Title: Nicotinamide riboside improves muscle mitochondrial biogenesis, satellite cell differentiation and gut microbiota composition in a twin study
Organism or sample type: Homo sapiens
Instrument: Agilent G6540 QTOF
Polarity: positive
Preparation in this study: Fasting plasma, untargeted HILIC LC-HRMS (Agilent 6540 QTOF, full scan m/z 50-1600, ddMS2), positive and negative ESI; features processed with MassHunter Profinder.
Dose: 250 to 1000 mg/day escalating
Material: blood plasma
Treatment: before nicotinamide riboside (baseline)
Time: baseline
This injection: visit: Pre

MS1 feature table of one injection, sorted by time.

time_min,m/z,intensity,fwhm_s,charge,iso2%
4.07,257.148,2.3e3,4,-,-
4.07,273.121,1.5e3,4,-,-
4.07,239.148,8.6e2,12,-,-
4.07,195.184,5.9e2,21,-,-
4.07,118.534,5.1e2,4,-,-
4.07,199.181,4.8e2,15,-,-
4.08,204.171,5.7e2,5,-,-
4.08,153.138,4.4e2,24,-,-
4.09,333.299,8.2e2,10,-,-
4.10,181.134,7.4e2,12,-,-
4.10,118.426,6.4e2,4,-,-
4.10,169.133,4.2e2,12,-,-
4.10,300.202,4.1e2,5,-,-
4.11,131.090,1.9e3,5,-,-
4.11,131.163,5.5e2,9,-,-
4.12,145.985,4.9e2,9,-,-
4.13,289.292,6.0e2,4,-,-
4.13,372.274,4.5e2,15,-,-
4.13,601.466,3.9e2,12,-,-
4.14,143.118,1.1e3,18,-,-
4.14,266.224,9.7e2,13,-,-
4.15,224.128,8.3e2,9,-,-
4.15,428.335,5.9e2,7,-,-
4.15,262.251,5.2e2,5,-,-
4.16,227.175,1.3e3,28,-,-
4.16,409.372,6.9e2,6,-,-
4.16,358.094,5.8e2,3,-,-
4.16,365.344,5.4e2,24,-,-
4.16,111.091,5.0e2,24,-,-
4.16,210.162,4.9e2,5,-,-
4.16,146.115,4.9e2,6,-,-
4.16,213.141,4.4e2,9,-,-
4.16,392.288,4.2e2,11,-,-
4.17,175.072,1.3e3,5,-,-
4.17,152.071,1.2e3,5,-,-
4.17,239.149,1.0e3,34,-,-
4.17,425.369,6.1e2,10,-,-
4.17,146.093,4.8e2,6,-,-
4.17,680.515,4.6e2,12,-,-
4.17,245.192,4.2e2,4,-,-
4.18,192.139,2.1e3,40,-,-
4.18,151.096,2.1e3,37,-,-
4.18,644.494,1.0e3,6,-,-
4.18,242.222,9.7e2,11,-,-
4.18,295.214,4.7e2,9,-,-
4.19,188.128,1.2e3,4,1,-
4.19,724.507,4.2e2,4,-,-
4.20,212.144,9.0e2,51,-,-
4.20,679.512,9.0e2,15,-,-
4.20,157.133,7.2e2,29,-,-
4.20,359.122,6.1e2,9,-,-
4.21,84.081,2.0e3,5,-,-
4.21,496.340,7.8e2,9,-,-
4.21,257.222,6.3e2,8,-,-
4.21,659.514,4.7e2,13,-,-
4.21,153.101,4.4e2,20,-,-
4.21,170.129,4.3e2,5,-,-
4.22,244.191,1.2e3,7,-,-
4.22,168.123,8.9e2,37,-,-
4.22,105.954,8.7e2,22,-,-
4.22,174.125,8.5e2,13,-,-
4.22,428.384,6.1e2,6,-,-
4.22,196.146,5.0e2,7,-,-
4.22,199.180,4.0e2,5,-,-
4.23,114.057,1.1e3,13,-,-
4.23,210.052,9.3e2,5,-,-
4.23,322.286,6.5e2,21,-,-
4.23,256.176,5.6e2,13,-,-
4.23,364.142,5.3e2,10,-,-
4.23,688.522,4.1e2,10,-,-
4.24,149.060,2.2e3,4,-,-
4.24,131.049,1.9e3,4,-,-
4.24,226.025,5.7e2,4,-,-
4.24,347.315,4.3e2,12,-,-
4.24,139.050,3.9e2,6,-,-
4.25,246.107,1.1e3,4,-,-
4.25,336.317,7.0e2,3,-,-
4.25,316.320,6.5e2,9,-,-
4.25,828.533,6.4e2,4,-,-
4.25,391.343,6.0e2,27,-,-
4.25,198.158,5.8e2,6,-,-
4.25,90.935,4.2e2,7,-,-
4.25,435.183,3.9e2,6,-,-
4.27,312.229,9.5e2,5,-,-
4.28,384.347,1.1e3,34,-,-
4.28,226.157,7.8e2,4,-,-
4.28,170.127,5.6e2,6,-,-
4.28,195.187,4.3e2,9,-,-
4.28,184.143,3.9e2,15,-,-
4.29,339.345,1.5e3,11,-,-
4.29,122.054,7.0e2,13,-,-
4.29,497.423,6.7e2,4,-,-
4.29,181.168,4.4e2,3,-,-
4.30,199.128,5.9e2,6,-,-
4.30,272.234,4.9e2,14,-,-
4.31,197.129,8.1e2,4,-,-
4.31,209.136,4.1e2,4,-,-
4.32,337.143,1.6e3,5,1,-
4.32,794.548,8.7e2,5,-,-
4.32,495.235,5.6e2,2,-,-
4.32,424.199,5.1e2,4,-,-
4.32,256.179,4.5e2,5,-,-
4.33,312.157,1.1e3,5,-,-
4.33,408.180,7.7e2,13,-,-
4.33,266.105,5.8e2,7,-,-
4.33,469.437,5.5e2,6,-,-
4.33,644.490,5.2e2,4,-,-
4.33,127.085,4.3e2,8,-,-
4.33,243.205,4.0e2,4,-,-
4.34,394.164,7.9e2,7,-,-
4.34,172.097,5.8e2,5,-,-
4.34,242.221,5.0e2,3,-,-
4.35,537.535,1.2e3,14,-,-
4.35,428.338,9.0e2,15,-,-
4.35,325.202,6.8e2,8,-,-
4.35,281.114,6.5e2,3,-,-
4.35,170.129,5.5e2,6,-,-
4.35,155.116,4.6e2,21,-,-
4.35,196.126,3.9e2,18,-,-
4.36,117.058,1.5e3,3,-,-
4.36,454.207,1.5e3,3,-,-
4.36,142.065,1.3e3,4,-,-
4.36,170.060,1.2e3,4,-,-
4.36,249.135,1.0e3,4,-,-
4.36,265.035,9.1e2,5,-,-
4.36,476.191,7.9e2,4,-,-
4.36,475.134,6.6e2,2,-,-
4.36,520.057,6.2e2,3,-,-
4.36,430.162,5.5e2,6,-,-
4.36,365.346,5.1e2,4,-,-
4.36,157.076,4.7e2,3,-,-
4.36,354.334,4.7e2,4,-,-
4.36,473.134,4.4e2,7,-,-
4.37,132.081,2.2e3,4,-,-
4.37,409.187,2.0e3,2,-,-
4.37,118.065,1.7e3,4,-,-
4.37,143.073,1.7e3,4,-,-
4.37,130.065,1.5e3,4,-,-
4.37,115.054,1.1e3,3,-,-
4.37,218.092,7.6e2,3,-,-
4.37,541.228,5.6e2,4,-,-
4.37,528.197,5.3e2,4,-,-
4.37,202.180,5.3e2,15,-,-
4.37,867.544,4.5e2,3,-,-
4.37,868.546,4.0e2,4,-,-
4.38,249.061,2.0e3,4,-,-
4.38,192.066,1.7e3,4,-,-
4.38,129.102,1.1e3,9,-,-
4.38,375.099,1.1e3,5,-,-
4.38,496.164,8.0e2,3,-,-
4.38,193.141,7.4e2,2,-,-
4.38,432.119,7.3e2,6,-,-
4.38,253.056,7.0e2,3,-,-
4.38,158.083,6.8e2,6,-,-
4.38,222.113,6.3e2,18,-,-
4.38,196.023,6.1e2,8,-,-
4.39,115.086,1.9e3,5,-,-
4.39,114.065,6.4e2,7,-,-
4.39,109.075,5.7e2,5,-,-
4.39,617.237,4.3e2,3,-,-
4.40,72.081,7.4e2,5,-,-
4.40,378.326,5.8e2,8,-,-
4.40,428.387,4.8e2,7,-,-
4.40,566.564,4.4e2,4,-,-
4.41,103.955,1.9e3,37,-,-
4.42,145.985,4.9e2,26,-,-
4.42,380.256,4.9e2,6,-,-
4.42,672.524,4.8e2,21,-,-
4.42,123.054,4.7e2,3,-,-
4.42,541.454,4.3e2,12,-,-
4.43,114.055,1.3e3,12,-,-
4.43,312.326,6.4e2,5,-,-
4.43,565.566,6.2e2,7,-,-
4.43,272.232,5.5e2,6,-,-
4.43,484.411,5.0e2,7,-,-
4.43,282.279,4.8e2,6,-,-
4.43,195.186,4.7e2,9,-,-
4.43,299.140,4.5e2,4,-,-
4.44,276.196,9.0e2,21,-,-
4.44,451.101,7.7e2,12,-,-
4.44,105.041,6.8e2,7,-,-
4.44,644.495,6.0e2,5,-,-
4.44,242.222,5.9e2,5,-,-
4.44,351.332,4.1e2,7,-,-
4.44,158.153,3.9e2,26,-,-
4.45,210.163,4.7e2,4,-,-
4.45,96.921,4.7e2,15,-,-
4.45,453.341,3.9e2,4,-,-
4.46,333.299,6.7e2,22,-,-
4.46,513.417,6.5e2,3,-,-
4.46,288.231,4.6e2,4,-,-
4.46,208.136,4.2e2,4,-,-
4.47,230.158,2.3e3,6,-,-
4.47,382.379,1.1e3,10,-,-
4.47,336.313,8.4e2,15,-,-
4.47,223.154,6.7e2,17,-,-
4.47,428.385,5.9e2,18,-,-
4.47,141.103,4.5e2,29,-,-
4.47,354.342,4.2e2,14,-,-
4.48,430.169,1.2e3,13,-,-
